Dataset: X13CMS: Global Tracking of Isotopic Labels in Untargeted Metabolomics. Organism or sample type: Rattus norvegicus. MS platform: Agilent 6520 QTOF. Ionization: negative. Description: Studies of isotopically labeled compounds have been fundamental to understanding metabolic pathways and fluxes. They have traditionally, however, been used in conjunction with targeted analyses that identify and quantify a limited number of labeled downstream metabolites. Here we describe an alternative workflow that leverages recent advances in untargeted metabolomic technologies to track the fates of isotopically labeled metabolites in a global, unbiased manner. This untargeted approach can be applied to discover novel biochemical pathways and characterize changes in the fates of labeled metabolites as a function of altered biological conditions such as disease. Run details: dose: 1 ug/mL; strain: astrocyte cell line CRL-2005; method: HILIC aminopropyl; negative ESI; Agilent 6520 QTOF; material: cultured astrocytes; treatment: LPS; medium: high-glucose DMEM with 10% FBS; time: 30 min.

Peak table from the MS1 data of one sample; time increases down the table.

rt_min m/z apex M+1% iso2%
18.39 1134.899 3.3e3 - -
18.39 1094.899 3.2e3 - -
18.39 1182.936 3.2e3 - -
18.39 1300.873 2.9e3 - -
18.39 844.931 2.9e3 - -
18.39 859.913 2.8e3 - -
18.39 1258.873 2.7e3 - -
18.39 916.926 2.5e3 - -
18.39 1025.415 2.4e3 - -
18.39 762.452 2.3e3 - -
18.39 1277.867 2.3e3 - -
18.39 861.413 2.3e3 - -
18.39 1222.856 2.3e3 - -
18.39 1324.882 2.2e3 - -
18.40 363.982 1.1e4 - -
18.40 1052.902 4.0e3 - -
18.40 1020.950 3.9e3 - -
18.40 708.926 3.7e3 - -
18.40 896.952 3.3e3 - -
18.40 1240.910 3.0e3 - -
18.40 959.865 2.7e3 - -
18.40 1247.871 2.6e3 - -
18.40 1207.872 2.4e3 - -
18.40 1164.874 2.3e3 - -
18.40 1031.896 2.3e3 - -
18.40 1312.871 2.3e3 - -
18.40 1192.862 2.3e3 - -
18.40 1183.917 2.3e3 - -
18.42 972.896 6.4e3 - -
18.42 1042.984 5.3e3 - -
18.42 1136.894 4.0e3 - -
18.42 1112.866 3.5e3 - -
18.42 930.895 3.4e3 - -
18.42 791.922 3.3e3 - -
18.42 891.897 3.2e3 - -
18.42 620.870 2.9e3 - -
18.42 834.939 2.8e3 - -
18.42 1176.892 2.8e3 - -
18.42 1101.935 2.7e3 104 -
18.42 1041.880 2.5e3 - -
18.42 826.940 2.5e3 - -
18.42 1178.880 2.4e3 - -
18.42 791.435 2.4e3 - -
18.42 1105.899 2.3e3 - -
18.42 1252.856 2.3e3 - -
18.42 1037.906 2.2e3 - -
18.43 848.893 3.9e3 83 -
18.43 924.930 3.5e3 - -
18.43 1217.881 2.8e3 - -
18.43 696.930 2.8e3 - -
18.43 1278.839 2.4e3 - -
18.43 1152.849 2.4e3 - -
18.45 778.917 4.5e3 75 45
18.45 814.952 3.6e3 - -
18.45 777.915 3.3e3 - -
18.45 931.887 3.1e3 - -
18.45 707.930 2.8e3 - -
18.45 1000.880 2.7e3 - -
18.45 1082.879 2.7e3 - -
18.45 1031.857 2.6e3 - -
18.45 1043.927 2.5e3 - -
18.45 1230.872 2.5e3 - -
18.45 1164.853 2.4e3 - -
18.45 1083.866 2.4e3 - -
18.45 949.881 2.4e3 - -
18.45 1070.855 2.4e3 - -
18.45 1222.825 2.2e3 - -
18.46 938.957 6.0e3 - -
18.46 1054.894 5.2e3 - -
18.46 819.911 4.6e3 - -
18.46 737.908 4.0e3 - -
18.46 1030.873 3.7e3 - -
18.46 799.028 3.3e3 - -
18.46 767.891 3.1e3 - -
18.46 702.961 3.0e3 - -
18.46 837.870 2.8e3 - -
18.46 1041.867 2.5e3 - -
18.46 977.938 2.5e3 - -
18.46 1241.885 2.3e3 - -
18.46 1137.872 2.3e3 - -
18.46 1234.850 2.2e3 - -
18.48 970.902 5.1e3 - -
18.48 1078.918 4.4e3 - -
18.48 948.866 4.0e3 - -
18.48 798.942 3.9e3 - -
18.48 1194.847 3.3e3 - -
18.48 1013.882 3.0e3 - -
18.48 919.873 2.9e3 76 -
18.48 762.912 2.7e3 - -
18.48 1148.902 2.7e3 - -
18.48 903.958 2.6e3 - -
18.50 808.899 9.5e3 - -
18.50 1042.969 4.5e3 - -
18.50 1053.896 3.7e3 - -
18.50 1094.874 2.8e3 - -
18.50 1032.850 2.7e3 - -
18.50 974.884 2.5e3 - -
18.50 1170.826 2.3e3 - -
18.50 779.411 2.2e3 152 -
18.51 860.914 4.7e3 - -
18.51 813.950 3.9e3 - -
18.51 588.939 3.7e3 - -
18.51 732.939 3.2e3 - -
18.51 818.906 3.2e3 - -
18.51 1206.878 2.9e3 - -
18.51 918.880 2.8e3 - -
18.51 1135.883 2.7e3 - -
18.51 679.931 2.7e3 - -
18.51 1082.863 2.7e3 - -
18.51 1111.848 2.3e3 - -
18.53 888.902 7.3e3 61 104
18.53 484.979 4.5e3 - -
18.53 1030.853 4.4e3 - -
18.53 971.900 4.0e3 - -
18.53 1000.867 2.8e3 88 -
18.53 973.895 2.7e3 - -
18.53 736.914 2.7e3 - -
18.53 1071.863 2.5e3 - -
18.53 932.883 2.5e3 - -
18.53 820.418 2.3e3 - -
18.54 320.970 6.0e3 - -
18.54 670.940 4.2e3 - -
18.54 809.907 3.7e3 - -
18.54 843.934 3.5e3 - -
18.54 506.935 3.3e3 - -
18.54 752.939 3.3e3 - -
18.54 731.947 3.0e3 - -
18.54 566.985 2.7e3 - -
18.54 906.860 2.4e3 - -
18.54 697.900 2.3e3 - -
18.54 1123.864 2.2e3 - -
18.54 709.911 2.2e3 - -
18.54 1159.896 2.2e3 - -
18.56 806.902 9.1e3 - -
18.56 880.008 5.0e3 - -
18.56 941.910 2.6e3 - -
18.56 1154.844 2.4e3 - -
18.56 1242.856 2.4e3 - -
18.56 914.423 2.3e3 - -
18.56 1223.839 2.3e3 94 -
18.56 1205.847 2.2e3 120 -
18.57 726.902 1.0e4 35 -
18.57 725.898 4.3e3 - -
18.57 766.891 3.7e3 - -
18.57 657.982 2.9e3 - -
18.57 696.913 2.8e3 - -
18.57 877.871 2.8e3 - -
18.57 199.979 2.5e3 - -
18.57 997.915 2.4e3 - -
18.57 1088.821 2.4e3 - -
18.57 1070.839 2.4e3 - -
18.57 903.944 2.4e3 - -
18.57 1300.854 2.4e3 - -
18.59 642.898 9.6e3 30 105
18.59 948.855 4.6e3 - -
18.59 424.932 3.7e3 - -
18.59 119.972 3.1e3 - -
18.59 1028.856 2.8e3 91 -
18.59 915.927 2.8e3 - -
18.59 795.874 2.7e3 - -
18.59 844.889 2.5e3 - -
18.59 684.888 2.4e3 - -
18.59 257.044 2.4e3 - -
18.59 1095.864 2.3e3 - -
18.59 1114.840 2.2e3 - -
18.61 807.901 4.6e3 - -
18.61 1141.836 2.6e3 - -
18.61 283.977 2.6e3 - -
18.61 1065.876 2.5e3 - -
18.61 906.849 2.4e3 - -
18.61 865.863 2.3e3 - -
18.61 1089.867 2.3e3 - -
18.61 1043.923 2.3e3 - -
18.61 947.862 2.3e3 - -
18.62 117.975 7.4e3 - -
18.62 784.861 6.3e3 - -
18.62 866.860 5.3e3 - -
18.62 646.899 4.1e3 - -
18.62 868.860 3.2e3 - -
18.62 552.940 2.9e3 - -
18.62 791.911 2.4e3 - -
18.62 895.917 2.2e3 - -
18.64 724.901 1.0e4 - -
18.64 480.898 6.3e3 - -
18.64 892.896 3.7e3 - -
18.64 566.980 2.7e3 - -
18.64 1019.933 2.6e3 - -
18.64 1071.842 2.3e3 - -
18.64 989.849 2.3e3 - -
18.65 398.891 6.9e3 - -
18.65 782.861 4.6e3 - -
18.65 728.899 4.4e3 - -
18.65 946.860 3.1e3 - -
18.65 201.053 2.8e3 - -
18.65 942.900 2.8e3 - -
18.65 901.898 2.7e3 - -
18.65 732.922 2.5e3 - -
18.65 983.883 2.3e3 - -
18.67 402.975 5.4e3 - -
18.67 810.899 3.7e3 - -
18.67 798.938 3.6e3 - -
18.67 564.897 3.4e3 - -
18.67 587.942 3.0e3 - -
18.67 238.967 2.7e3 - -
18.67 322.966 2.3e3 - -
18.67 404.970 2.2e3 - -
18.68 396.893 6.9e3 - -
18.68 342.930 4.0e3 - -
18.68 786.864 3.7e3 - -
18.68 760.816 3.6e3 - -
18.68 176.927 3.3e3 - -
18.68 798.973 3.0e3 - -
18.68 837.874 2.5e3 - -
18.70 562.900 8.4e3 - -
18.70 478.895 6.5e3 - -
18.70 702.861 6.4e3 - -
18.70 864.863 3.5e3 - -
18.70 842.815 3.1e3 - -
18.70 880.941 2.9e3 - -
18.70 622.858 2.6e3 - -
18.70 834.922 2.3e3 - -
18.70 1008.831 2.2e3 - -
18.71 774.012 6.1e3 - -
18.71 620.855 4.6e3 - -
18.71 618.854 3.6e3 - -
18.71 915.906 2.4e3 - -
18.73 258.930 1.1e4 - -
18.73 700.859 4.6e3 - -
18.73 825.878 2.5e3 - -
18.73 761.902 2.4e3 - -
18.75 678.810 3.1e3 - -
18.75 924.818 2.5e3 - -
18.75 971.911 2.4e3 - -
18.76 560.897 8.5e3 - -
18.76 635.030 4.0e3 - -
18.76 704.858 3.7e3 - -
18.76 318.886 3.3e3 - -
18.76 634.942 2.5e3 - -
18.76 482.898 2.4e3 - -
18.76 836.888 2.2e3 - -
18.78 856.955 4.5e3 - -
18.78 600.011 4.4e3 - -
18.78 739.948 3.3e3 - -
18.78 645.942 2.5e3 - -
18.79 460.934 2.4e3 - -
18.79 1020.922 2.3e3 - -
18.81 678.817 2.9e3 - -
18.81 575.989 2.9e3 - -
18.81 868.874 2.7e3 - -
18.82 657.972 3.7e3 - -
18.82 879.960 2.9e3 - -
18.82 891.911 2.6e3 - -
18.82 867.899 2.5e3 - -
18.82 591.007 2.5e3 - -
18.84 645.957 3.2e3 - -
18.84 261.054 2.7e3 - -
18.84 892.866 2.2e3 - -
18.86 831.977 3.6e3 - -
18.86 400.888 2.3e3 - -
18.87 214.014 4.1e3 - -
18.87 763.973 3.6e3 - -
18.87 867.892 2.7e3 - -
18.87 889.939 2.6e3 - -
18.87 752.913 2.4e3 - -
18.87 857.912 2.3e3 - -
18.87 985.889 2.2e3 - -
18.89 681.990 4.1e3 - -
18.89 669.980 3.4e3 - -
18.89 649.002 2.4e3 - -
18.90 774.042 6.9e3 - -
18.90 611.056 4.6e3 - -
18.90 643.971 4.5e3 - -
18.90 845.951 3.4e3 - -
18.90 821.926 3.2e3 - -
18.90 493.978 3.0e3 - -
18.90 194.988 2.7e3 - -
18.90 960.980 2.6e3 - -
18.90 775.893 2.4e3 - -
18.92 588.001 3.5e3 - -
18.92 727.942 3.2e3 - -
18.92 785.903 2.9e3 - -
18.92 834.889 2.4e3 - -
18.93 436.019 9.5e3 - -
18.93 648.038 9.2e3 - -
18.93 668.012 6.9e3 - -
18.93 750.004 5.9e3 - -
18.93 529.056 5.7e3 - -
18.93 765.937 2.7e3 - -
18.93 843.874 2.2e3 - -
18.95 354.018 9.6e3 - -
18.95 705.990 6.2e3 - -
18.95 599.996 5.5e3 - -
18.95 424.011 5.4e3 - -
18.95 681.973 4.5e3 - -
18.95 261.058 3.3e3 - -
18.95 727.952 3.1e3 - -
18.95 869.949 2.7e3 - -
18.95 903.895 2.7e3 - -
18.95 707.977 2.7e3 - -
18.95 927.920 2.5e3 - -
18.96 730.034 6.9e3 - -
18.96 365.055 6.3e3 - -
18.96 763.960 4.1e3 - -
18.96 329.974 3.2e3 - -
18.96 646.891 2.6e3 - -
18.96 730.987 2.6e3 - -
18.96 847.929 2.5e3 - -
18.96 717.888 2.4e3 - -
18.96 577.908 2.2e3 - -
18.96 670.925 2.2e3 - -
18.98 518.019 6.8e3 - -
18.98 563.970 3.4e3 - -
18.98 812.005 3.3e3 - -
18.98 856.931 2.8e3 - -
18.98 857.883 2.2e3 - -
19.00 623.993 7.2e3 - -
19.00 272.016 6.9e3 - -
19.00 506.011 4.2e3 - -
19.00 741.918 3.4e3 - -
19.00 845.935 3.4e3 - -
19.00 485.007 3.2e3 - -
19.00 260.008 3.1e3 - -
19.00 881.874 2.6e3 - -
19.00 810.875 2.5e3 - -
19.00 701.914 2.5e3 - -
19.00 751.091 2.4e3 - -
19.00 833.914 2.3e3 - -
19.01 411.976 3.9e3 - -
19.01 601.021 3.7e3 - -
19.01 202.055 3.0e3 - -
19.01 761.887 2.7e3 - -
19.01 891.898 2.3e3 - -
19.01 879.866 2.3e3 - -
19.01 858.885 2.2e3 - -
19.03 504.015 1.1e4 - -
19.03 586.015 8.1e3 - -
19.03 447.056 7.0e3 - -
19.03 787.972 3.6e3 - -
19.03 461.989 3.5e3 - -
19.03 601.952 3.3e3 - -
19.03 567.016 3.0e3 - -
19.03 823.900 2.6e3 - -
19.03 905.897 2.6e3 - -
19.03 634.936 2.6e3 - -
19.03 789.002 2.5e3 - -
19.03 912.914 2.4e3 - -
19.03 539.928 2.2e3 - -
19.04 258.011 8.1e3 - -
19.04 461.068 7.0e3 - -
19.04 423.092 6.3e3 - -
19.04 177.011 5.6e3 - -
19.04 379.987 4.0e3 - -
19.04 683.015 3.4e3 - -
19.04 659.922 3.3e3 - -
19.04 75.028 2.8e3 - -
19.04 156.965 2.6e3 - -
19.06 541.994 8.5e3 - -
19.06 543.066 6.2e3 - -
19.06 342.010 4.8e3 - -
19.06 214.009 4.1e3 - -
19.06 669.091 3.3e3 - -
19.06 707.989 2.8e3 - -
19.06 621.924 2.7e3 - -
19.06 649.010 2.5e3 - -
19.06 847.914 2.4e3 - -
19.07 587.093 4.6e3 35 -
19.07 437.025 4.6e3 - -
19.07 681.949 4.5e3 - -
19.07 625.065 4.4e3 - -
19.07 561.971 4.3e3 - -
19.07 495.055 4.0e3 - -
19.07 167.967 3.6e3 - -
19.07 331.052 3.2e3 - -
19.07 519.946 3.1e3 - -
19.09 459.993 9.0e3 - -
19.09 295.988 8.9e3 - -
19.09 341.091 7.2e3 - -
19.09 505.093 6.5e3 - -
19.09 379.067 6.4e3 - -
19.09 297.066 4.9e3 - -
19.09 519.025 3.8e3 - -
19.09 739.900 3.6e3 - -
19.09 413.054 3.5e3 - -
19.09 273.044 3.0e3 - -
19.09 543.992 3.0e3 - -
19.09 740.952 2.5e3 - -
19.11 479.972 5.2e3 - -
19.11 599.950 4.8e3 - -
19.11 481.970 3.5e3 - -
19.11 321.031 3.0e3 - -
19.11 335.041 2.6e3 - -
19.11 537.928 2.4e3 - -
19.11 481.048 2.3e3 - -
19.12 435.948 5.0e3 - -
19.12 235.964 3.1e3 - -
19.12 656.988 2.6e3 - -
19.12 494.980 2.5e3 - -
19.12 581.045 2.5e3 - -
19.14 165.970 9.9e3 - -
19.14 397.971 5.7e3 - -
